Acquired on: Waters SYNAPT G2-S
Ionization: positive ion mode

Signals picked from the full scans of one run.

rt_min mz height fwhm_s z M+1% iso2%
9.21 148.014 4.5e2 1 - - -
9.22 479.245 2.4e2 2 - - -
9.23 237.636 4.4e2 7 - - -
9.24 237.633 4.0e2 4 - - -
9.24 352.197 3.2e2 8 - - -
9.24 448.249 2.5e2 4 - - -
9.26 262.160 3.1e2 3 - - -
9.27 268.161 3.7e2 3 - - -
9.30 408.223 3.6e2 3 - - -
9.30 231.635 4.8e2 5 - - -
9.32 493.257 3.3e2 2 - - -
9.32 230.054 3.9e2 1 - - -
9.32 355.130 3.2e2 6 - - -
9.33 189.059 4.6e2 2 - - -
9.34 262.162 3.0e2 1 - - -
9.34 165.021 3.6e2 2 - - -
9.34 477.256 3.3e2 1 - - -
9.35 231.637 4.4e2 2 - - -
9.37 148.012 3.7e2 1 - - -
9.37 478.267 2.5e2 3 - - -
9.37 262.163 2.4e2 2 - - -
9.38 268.161 3.0e2 3 2 43 -
9.38 148.015 2.7e2 2 - - -
9.38 449.233 2.7e2 3 - - -
9.38 279.098 2.4e2 1 - - -
9.38 237.636 4.4e2 7 - - -
9.38 449.228 2.4e2 2 - - -
9.40 279.093 3.6e2 4 - - -
9.40 448.248 3.9e2 2 - - -
9.41 230.055 3.8e2 2 - - -
9.42 408.216 3.9e2 1 - - -
9.42 478.258 2.4e2 2 - - -
9.44 449.232 3.1e2 1 - - -
9.45 352.198 2.9e2 1 - - -
9.46 279.095 3.1e2 2 - - -
9.46 148.015 2.8e2 1 - - -
9.47 291.136 2.5e2 5 - - -
9.48 463.246 3.6e2 1 - - -
9.48 449.233 2.9e2 5 - - -
9.49 408.215 3.0e2 3 - - -
